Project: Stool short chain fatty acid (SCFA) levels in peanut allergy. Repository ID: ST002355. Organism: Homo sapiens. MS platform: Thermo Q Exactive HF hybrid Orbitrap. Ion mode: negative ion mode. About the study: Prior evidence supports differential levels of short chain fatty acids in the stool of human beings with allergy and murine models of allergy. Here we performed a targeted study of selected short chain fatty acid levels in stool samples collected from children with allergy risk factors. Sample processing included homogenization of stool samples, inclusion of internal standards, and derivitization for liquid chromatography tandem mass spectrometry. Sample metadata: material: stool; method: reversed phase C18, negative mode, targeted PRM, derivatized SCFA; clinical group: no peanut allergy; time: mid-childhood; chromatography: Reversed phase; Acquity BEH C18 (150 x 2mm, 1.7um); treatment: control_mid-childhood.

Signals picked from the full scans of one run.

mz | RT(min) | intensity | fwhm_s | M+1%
321.1317 | 5.66 | 1.8e4 | 2 | -
246.9420 | 5.67 | 3.7e4 | 154 | -
260.0901 | 5.67 | 2.6e4 | 4 | -
329.1007 | 5.67 | 2.3e4 | 3 | -
225.0550 | 5.67 | 2.2e4 | 4 | -
326.1372 | 5.67 | 1.9e4 | 2 | -
306.0845 | 5.67 | 1.9e4 | 3 | -
172.0713 | 5.67 | 2.6e4 | 2 | -
249.1104 | 5.67 | 2.5e4 | 1 | -
259.0838 | 5.67 | 2.2e4 | 3 | -
202.0831 | 5.67 | 2.2e4 | 6 | -
252.0891 | 5.67 | 2.2e4 | 5 | -
189.0890 | 5.67 | 2.1e4 | 3 | -
215.1047 | 5.68 | 2.6e4 | 16 | -
294.9534 | 5.68 | 2.2e4 | 5 | -
343.1273 | 5.68 | 2.0e4 | 4 | -
195.9765 | 5.68 | 2.0e4 | 5 | -
176.0934 | 5.68 | 2.7e4 | 23 | -
353.8962 | 5.68 | 2.1e4 | 4 | -
334.1271 | 5.68 | 2.0e4 | 6 | -
183.0768 | 5.68 | 2.0e4 | 5 | -
277.0942 | 5.68 | 2.0e4 | 4 | -
173.0654 | 5.68 | 1.7e4 | 3 | -
181.0441 | 5.69 | 4.9e4 | 11 | -
180.9574 | 5.69 | 2.4e4 | 9 | -
262.9118 | 5.69 | 1.7e4 | 7 | -
238.9315 | 5.69 | 2.2e4 | 5 | -
241.8919 | 5.69 | 1.8e4 | 1 | -
254.0790 | 5.70 | 2.3e4 | 2 | -
232.9348 | 5.70 | 2.2e4 | 12 | -
310.1161 | 5.70 | 2.3e4 | 12 | -
175.0272 | 5.70 | 2.2e4 | 2 | -
163.0085 | 5.70 | 2.0e4 | 1 | -
172.0715 | 5.71 | 2.4e4 | 3 | -
317.1368 | 5.71 | 1.8e4 | 3 | -
288.9366 | 5.71 | 1.7e4 | 2 | -
218.0568 | 5.71 | 1.9e4 | 5 | -
217.0919 | 5.71 | 1.8e4 | 3 | -
362.8756 | 5.71 | 1.8e4 | 7 | -
316.9479 | 5.72 | 2.5e4 | 13 | -
238.9314 | 5.72 | 1.9e4 | 2 | -
352.8538 | 5.73 | 2.8e4 | 26 | -
208.9337 | 5.73 | 2.2e4 | 2 | -
308.1267 | 5.73 | 1.9e4 | 2 | -
186.9288 | 5.73 | 2.8e4 | 25 | -
309.0954 | 5.73 | 2.2e4 | 9 | -
212.9825 | 5.73 | 2.2e4 | 6 | -
191.9306 | 5.74 | 2.6e4 | 3 | -
236.0675 | 5.74 | 4.5e4 | 8 | -
327.1325 | 5.74 | 2.7e4 | 4 | -
346.1269 | 5.74 | 2.7e4 | 11 | -
187.0386 | 5.74 | 2.3e4 | 7 | -
258.0635 | 5.74 | 2.3e4 | 5 | -
347.1111 | 5.74 | 2.3e4 | 2 | -
297.1216 | 5.74 | 2.3e4 | 4 | -
337.1171 | 5.74 | 2.1e4 | 5 | -
318.1321 | 5.74 | 2.1e4 | 5 | -
299.1007 | 5.74 | 1.9e4 | 2 | -
233.9844 | 5.74 | 2.5e4 | 16 | -
228.0988 | 5.75 | 2.8e4 | 7 | -
248.8870 | 5.75 | 2.3e4 | 5 | -
236.1151 | 5.75 | 2.4e4 | 8 | -
182.0928 | 5.75 | 2.4e4 | 2 | -
265.0845 | 5.75 | 2.3e4 | 11 | -
168.9886 | 5.75 | 2.3e4 | 5 | -
226.0580 | 5.75 | 2.2e4 | 4 | -
323.1110 | 5.75 | 2.2e4 | 3 | -
268.0843 | 5.75 | 2.2e4 | 4 | -
281.1005 | 5.75 | 2.1e4 | 7 | -
354.1322 | 5.75 | 2.1e4 | 2 | -
322.1162 | 5.75 | 2.0e4 | 2 | -
215.0780 | 5.75 | 2.0e4 | 2 | -
174.0506 | 5.75 | 2.0e4 | 7 | -
222.0782 | 5.75 | 1.9e4 | 1 | -
186.0435 | 5.75 | 1.8e4 | 3 | -
238.0832 | 5.76 | 4.8e4 | 11 | -
216.0624 | 5.76 | 2.7e4 | 8 | -
156.0769 | 5.76 | 2.4e4 | 18 | -
306.1210 | 5.76 | 2.4e4 | 10 | -
254.0789 | 5.76 | 2.4e4 | 7 | -
343.1274 | 5.76 | 2.4e4 | 5 | -
175.0272 | 5.76 | 2.3e4 | 2 | -
355.1275 | 5.76 | 2.2e4 | 8 | -
170.0119 | 5.76 | 2.1e4 | 6 | -
231.0524 | 5.76 | 2.0e4 | 3 | -
187.0811 | 5.76 | 1.9e4 | 2 | -
171.9331 | 5.76 | 1.8e4 | 4 | -
208.9332 | 5.76 | 2.1e4 | 2 | -
181.0360 | 5.76 | 2.0e4 | 2 | -
172.0717 | 5.78 | 2.4e4 | 2 | -
270.0847 | 5.78 | 1.9e4 | 3 | -
208.9338 | 5.78 | 2.8e4 | 2 | -
255.1100 | 5.78 | 2.2e4 | 4 | -
321.0953 | 5.78 | 2.0e4 | 3 | -
160.8412 | 5.79 | 2.3e4 | 7 | -
246.8863 | 5.79 | 2.0e4 | 2 | -
313.1168 | 5.79 | 3.2e4 | 18 | -
329.1006 | 5.79 | 3.0e4 | 3 | -
284.1266 | 5.79 | 2.6e4 | 15 | -
224.0576 | 5.79 | 2.5e4 | 10 | -
